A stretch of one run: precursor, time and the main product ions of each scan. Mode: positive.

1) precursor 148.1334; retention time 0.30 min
Abundant | 84.0453, 84.0818, 148.1335
Less abundant | 67.0562, 85.0886, 86.9933, 100.1129, 101.1120, 102.0571, 105.0015, 110.0097, 133.0488

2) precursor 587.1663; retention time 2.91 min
Abundant | 263.0614, 272.0677, 344.0875, 425.1164, 587.1708
Less abundant | 97.0272, 110.0699, 130.0883, 138.0559, 145.0489, 173.0293, 182.0330, 191.0393, 244.1342, 246.0408, 254.0551, 261.0291, 272.1552, 279.0403, 303.0414, 345.0932, 356.1404, 423.0873, 506.1412

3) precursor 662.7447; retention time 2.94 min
Abundant | 126.0564, 144.0650, 186.0757, 204.0868, 273.1089, 291.1196, 436.1908
Less abundant | 97.0279, 113.0223, 128.0702, 138.0538, 141.0205, 168.0665, 184.0597, 196.0560, 205.0905, 214.0675, 226.0718, 292.1200, 418.1766, 639.2723
Low abundance | 85.0288, 139.0369, 166.0502, 187.0811, 208.0664, 237.0821, 246.1321, 247.1311, 249.1088, 256.0818, 293.1273, 303.0743, 374.1485, 437.2011, 660.2436

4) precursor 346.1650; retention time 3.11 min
Abundant | 284.1285, 285.1357, 286.1403, 346.1657
Less abundant | 184.0778, 185.0840, 186.0900, 246.1116, 256.1331
Low abundance | 84.0816, 101.0606, 110.0714, 116.0723, 130.0680, 155.0811, 156.0794, 157.0692, 168.0774, 198.0912, 254.1451, 284.0681, 344.1745

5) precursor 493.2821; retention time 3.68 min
Abundant | 155.1172, 251.0689, 265.0867, 493.2826
Less abundant | 84.0464, 84.0819, 86.0987, 110.0747, 112.1138, 116.0698, 119.0507, 120.0577, 120.0835, 129.1039, 130.0868, 136.0751, 156.0757, 166.0919, 169.1313, 214.1903, 229.2022, 230.2086, 236.1061, 251.1234, 252.0776, 266.0907, 267.1191, 292.1308, 315.0906, 322.1389, 348.1590, 419.2030, 420.2086, 464.2569, 476.2548, 490.2478

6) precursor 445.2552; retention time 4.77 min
Abundant | 445.2565
Less abundant | 119.0855, 121.1026, 130.0860, 136.0627, 137.0571, 145.0987, 150.0595, 159.1158, 171.1237, 175.1498, 177.0538, 197.1324, 335.2340, 353.2457, 354.2489, 371.2581, 427.2469, 442.3002, 442.3381, 443.2316, 443.2653
Low abundance | 161.1313, 167.0715, 311.1926, 341.2465, 399.2327, 428.2535

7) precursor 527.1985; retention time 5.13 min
Abundant | 331.0816, 332.0857, 355.2659, 393.2122, 411.2210, 412.2212, 429.2297, 447.2403, 527.1985
Less abundant | 110.0711, 134.0437, 156.0781, 356.2610, 394.2090, 413.2279, 413.2701, 415.2377, 430.2376, 431.2466, 448.2488, 463.2159, 465.2509, 479.2278, 481.2407, 491.1769, 492.1764, 509.1849, 510.1905, 525.2767, 525.3251
Low abundance | 253.1957, 315.0552, 445.2268, 461.2178, 493.1820, 509.2520

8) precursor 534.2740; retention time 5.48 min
Abundant | 447.2412, 465.2529, 466.2554, 483.2622, 511.2577
Less abundant | 411.2254, 429.2299, 448.2447, 463.2376, 467.2566, 481.2463, 484.2609, 493.2479, 512.2655
Low abundance | 430.2343, 445.2288, 464.2449, 485.2653, 531.3591, 532.3278

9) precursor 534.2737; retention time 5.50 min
Abundant | 447.2435, 463.2346, 465.2529, 466.2559
Less abundant | 411.2181, 429.2297, 445.2254, 448.2450, 464.2386, 481.2472, 483.2655, 484.2673, 493.2446, 511.2562, 512.2595, 531.3640, 532.3604
Low abundance | 430.2320, 446.2314, 467.2564, 482.2501, 531.3278

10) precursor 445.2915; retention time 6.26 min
Abundant | 445.2920
Less abundant | 93.0685, 107.0856, 145.1028, 147.1166, 149.1315, 150.0971, 151.0741, 159.1168, 161.1324, 189.1284, 251.0969, 273.2227, 337.2511, 357.2809, 369.2802, 370.2778, 411.2187, 411.2898, 426.2820, 427.2195, 427.3103, 428.3228, 429.2300, 443.2415, 443.2753, 443.3432

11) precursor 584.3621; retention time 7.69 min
Abundant | 561.3474, 562.3481, 579.3597
Less abundant | 279.2307, 513.2866, 531.3026, 543.3364, 544.3415, 549.3092, 559.2931, 580.3604
Low abundance | 495.2759, 532.2989, 561.2666, 563.3563, 581.3536

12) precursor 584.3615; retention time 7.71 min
Abundant | 561.3473, 562.3511
Less abundant | 279.2339, 495.2801, 513.2867, 531.2976, 543.3365, 549.3076, 559.2877, 563.3557, 579.3531, 580.3652
Low abundance | 514.2974, 532.2988, 544.3452, 560.2990

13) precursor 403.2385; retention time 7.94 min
Abundant | 173.0844, 174.0918, 188.1064, 189.1111, 202.1228, 213.1140, 228.1382, 229.1405, 345.1607, 373.1917, 374.1922, 387.2083, 388.2141, 403.2370
Less abundant | 148.0759, 172.0803, 176.1085, 187.0992, 198.0911, 203.1260, 214.1243, 215.1263, 216.1398, 240.1329, 266.1540, 331.1450, 332.1572, 333.1607, 346.1635, 347.1745, 348.1737, 359.1809, 360.1811, 360.2137, 372.1966, 389.2205

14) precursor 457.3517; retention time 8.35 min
Abundant | 457.3501
Less abundant | 165.0914

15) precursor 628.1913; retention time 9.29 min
Abundant | 223.0630, 281.0526, 285.0092, 299.0611, 355.0686, 356.0688, 357.0677, 359.0292, 371.1019
Less abundant | 73.0480, 149.0457, 167.0569, 207.0317, 224.0655, 225.0431, 266.9980, 267.9987, 286.0103, 297.0796, 300.0646, 360.0271, 372.1018, 429.0914, 430.0893
Low abundance | 226.0461, 282.0523, 283.0507, 286.9999, 301.0524, 341.0176, 342.0199, 358.0692, 361.0278, 373.0818, 431.0813

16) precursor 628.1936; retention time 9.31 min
Abundant | 223.0641, 225.0414, 285.0104, 299.0615, 355.0691, 356.0715, 359.0274
Less abundant | 73.0475, 149.0441, 167.0553, 207.0312, 224.0648, 226.0435, 267.0001, 267.9982, 281.0513, 286.0066, 297.0785, 300.0638, 301.0581, 341.0168, 357.0678, 360.0289, 361.0248, 371.1028, 372.0985, 373.0937, 429.0890
Low abundance | 227.0240, 282.0518, 287.0066, 358.0645, 430.0904, 431.0892

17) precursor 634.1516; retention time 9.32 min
Abundant | 224.0672, 356.0679, 357.0719, 358.0675, 634.1530
Less abundant | 158.9660, 223.0615, 226.0558, 283.0507, 300.0594, 355.0725, 359.0630, 631.4266

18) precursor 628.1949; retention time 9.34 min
Abundant | 223.0623, 225.0434, 281.0518, 285.0093, 299.0614, 355.0699, 356.0696, 357.0721, 371.1010
Less abundant | 73.0478, 91.0582, 149.0459, 167.0545, 207.0355, 224.0635, 266.9994, 286.0072, 297.0811, 300.0623, 301.0555, 341.0184, 355.0108, 358.0672, 359.0266, 360.0259, 372.1031, 373.0797, 429.0880, 445.1205
Low abundance | 226.0422, 287.0059, 302.0613, 361.0286, 430.0820, 625.0246

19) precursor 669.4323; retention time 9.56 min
Abundant | 669.4304
Less abundant | 87.0459, 646.4247
Low abundance | 81.0307, 99.0807, 203.1242

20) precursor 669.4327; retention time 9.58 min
Abundant | 669.4313
Less abundant | 87.0444, 203.1257, 646.4244, 646.9304
Low abundance | 226.9504

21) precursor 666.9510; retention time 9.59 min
Abundant | 87.0438, 261.1737, 646.4232

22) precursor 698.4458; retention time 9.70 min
Abundant | 87.0441, 698.4529
Less abundant | 203.1289, 675.9564
Low abundance | 226.9509

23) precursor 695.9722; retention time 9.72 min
Abundant | 87.0437, 675.4427

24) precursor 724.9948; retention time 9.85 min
Abundant | 87.0444, 203.1266, 704.4651
Less abundant | 175.1298, 704.9652, 705.0084

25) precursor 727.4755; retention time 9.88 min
Abundant | 727.4741
Less abundant | 87.0437, 704.4737, 725.4907
Low abundance | 203.1230, 417.2466, 704.9771, 707.4599, 724.8142, 725.1567, 725.8146

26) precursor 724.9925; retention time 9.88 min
Abundant | 87.0438, 704.4736, 704.9722
Less abundant | 117.0896

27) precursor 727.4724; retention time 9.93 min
Abundant | 87.0449, 727.4725
Less abundant | 203.1281, 704.4720, 704.9605, 724.8142, 725.1495, 725.5034, 725.8239

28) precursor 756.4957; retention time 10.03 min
Abundant | 756.4957
Less abundant | 87.0435, 203.1308
Low abundance | 200.1200, 417.2440, 733.5045

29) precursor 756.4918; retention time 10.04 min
Abundant | 756.4943
Less abundant | 87.0442, 203.1275
Low abundance | 200.1207, 261.1701, 417.2433, 733.4871

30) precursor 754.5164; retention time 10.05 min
Abundant | 87.0433, 175.1311, 203.1285, 204.1320, 261.1658, 751.4944

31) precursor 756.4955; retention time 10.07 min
Abundant | 756.4953
Less abundant | 87.0438, 203.1292
Low abundance | 145.0870, 200.1214, 261.1720, 733.9960

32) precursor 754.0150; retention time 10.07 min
Abundant | 87.0449, 751.4941
Less abundant | 203.1280, 733.4922, 751.8348

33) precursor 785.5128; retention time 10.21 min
Abundant | 785.5149
Less abundant | 87.0448, 200.1210
Low abundance | 175.1335, 203.1298, 258.1611, 417.2393, 762.5139, 783.1985, 783.5313, 783.8670

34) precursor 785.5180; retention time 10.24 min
Abundant | 785.5190
Less abundant | 87.0437, 200.1224, 203.1261, 783.1796
Low abundance | 229.1384, 763.0139, 782.1851, 783.5516

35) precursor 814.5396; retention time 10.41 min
Abundant | 87.0447, 814.5377
Less abundant | 200.1214, 812.0599
Low abundance | 157.1220, 158.9659, 203.1304, 229.1488, 475.2886, 765.5091, 812.5468

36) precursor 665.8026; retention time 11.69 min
Abundant | 158.9643, 226.9511
Less abundant | 87.0441, 90.9758, 362.9294, 389.2552, 663.4302
Low abundance | 294.9372, 447.2990, 495.2663

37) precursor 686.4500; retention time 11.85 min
Abundant | 226.9509, 686.4548
Less abundant | 87.0453, 90.9782, 158.9641, 243.9416
Low abundance | 203.1309, 341.1834, 525.3468, 671.1208, 683.4269, 684.4352

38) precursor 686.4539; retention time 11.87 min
Abundant | 686.4548
Less abundant | 87.0445, 107.9670, 158.9655, 216.9222, 226.9508, 243.9437, 261.1697, 671.1298
Low abundance | 117.0918

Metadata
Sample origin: Mus musculus
Instrument: maXis
Preparation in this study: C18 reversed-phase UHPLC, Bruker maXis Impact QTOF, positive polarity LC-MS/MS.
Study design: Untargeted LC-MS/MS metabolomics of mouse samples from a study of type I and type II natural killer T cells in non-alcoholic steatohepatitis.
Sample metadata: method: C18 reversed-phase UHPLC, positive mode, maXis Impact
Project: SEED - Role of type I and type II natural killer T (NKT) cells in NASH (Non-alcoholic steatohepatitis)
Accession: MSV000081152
